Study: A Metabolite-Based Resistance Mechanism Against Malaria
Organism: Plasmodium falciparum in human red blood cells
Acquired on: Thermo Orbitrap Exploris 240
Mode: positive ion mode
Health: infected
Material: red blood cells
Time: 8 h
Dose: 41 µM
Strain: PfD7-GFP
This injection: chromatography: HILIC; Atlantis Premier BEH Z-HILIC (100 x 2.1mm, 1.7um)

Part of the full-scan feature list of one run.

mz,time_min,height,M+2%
616.2088,2.23,1.3e5,-
152.0704,2.25,3.1e5,-
136.0615,2.29,6.0e5,-
111.0915,2.32,2.9e5,-
377.1450,2.32,1.9e5,-
83.0602,2.39,2.8e5,-
194.1173,2.39,1.9e5,-
200.0850,2.46,1.0e5,-
181.0829,2.48,3.0e5,-
138.0425,2.48,1.5e5,-
616.2085,2.48,9.8e4,-
68.4644,2.49,5.4e5,-
88.0755,2.49,2.0e5,-
728.1891,2.49,1.9e5,-
190.0894,2.51,1.4e5,-
208.1329,2.51,7.6e4,-
111.0915,2.52,2.6e5,-
176.9995,2.52,2.3e5,-
268.1037,2.52,1.9e5,-
680.4789,2.54,1.3e5,-
137.0376,2.54,8.4e4,-
663.4524,2.54,8.0e4,-
375.0089,2.56,1.0e5,-
209.1017,2.57,1.3e5,-
83.0602,2.59,3.2e5,-
311.0398,2.59,1.1e5,-
274.9266,2.59,8.0e4,-
465.0417,2.59,7.6e4,-
296.0692,2.60,1.4e5,-
681.4824,2.60,7.8e4,-
137.0488,2.62,4.7e5,30
137.0506,2.62,1.5e5,-
254.1595,2.62,7.1e4,-
195.0986,2.63,2.1e5,-
274.0811,2.63,1.2e5,-
279.9971,2.63,8.2e4,-
750.2189,2.65,8.5e4,-
137.0569,2.65,8.4e4,-
137.0492,2.66,5.6e5,25
307.1220,2.66,1.8e5,-
258.9526,2.66,1.6e5,-
137.0518,2.66,1.2e5,-
76.0391,2.69,3.0e5,-
118.0861,2.69,2.4e5,-
158.1537,2.69,1.6e5,-
124.0391,2.71,2.6e5,-
226.1006,2.73,1.2e5,-
276.1009,2.74,2.4e5,-
232.1348,2.74,1.8e5,-
337.1325,2.74,1.4e5,-
233.1540,2.74,7.0e4,-
195.1224,2.76,4.6e5,-
234.1505,2.76,2.1e5,-
94.0649,2.77,1.4e5,-
68.5758,2.77,1.2e5,-
449.1908,2.79,1.1e5,-
313.0869,2.79,9.3e4,-
427.1432,2.79,8.7e4,-
435.1752,2.80,2.2e5,-
349.1580,2.80,1.6e5,-
338.1784,2.80,1.4e5,-
328.0644,2.80,1.2e5,-
166.0721,2.80,9.5e4,-
434.2029,2.80,8.4e4,-
536.2282,2.80,8.3e4,-
436.1956,2.82,5.0e5,-
335.1424,2.82,4.2e5,-
68.4644,2.82,4.2e5,-
434.1796,2.82,3.9e5,8
435.1993,2.82,3.3e5,-
408.1645,2.82,2.9e5,-
329.0608,2.82,2.3e5,8
130.1588,2.82,2.3e5,-
334.1460,2.82,2.1e5,22
433.1836,2.82,2.1e5,-
407.1681,2.82,2.0e5,-
346.1643,2.82,1.4e5,-
310.1472,2.82,1.3e5,-
533.2163,2.82,1.2e5,-
334.1701,2.82,1.0e5,-
508.1968,2.82,9.6e4,-
507.2008,2.82,8.9e4,-
318.1330,2.82,8.2e4,-
348.1616,2.82,8.2e4,-
535.2318,2.82,8.0e4,-
433.1590,2.82,7.4e4,-
317.1366,2.82,7.0e4,-
406.1488,2.83,1.6e5,-
68.5759,2.83,1.5e5,-
534.2122,2.83,1.3e5,-
345.1679,2.83,1.0e5,-
85.0758,2.83,9.9e4,-
405.1525,2.83,9.5e4,-
306.1388,2.83,7.9e4,-
505.1853,2.85,7.4e4,-
163.1228,2.88,2.7e5,-
123.0551,2.90,2.1e5,-
653.1403,2.91,2.1e5,-
111.0915,2.93,2.7e5,-
172.1330,2.94,3.2e5,-
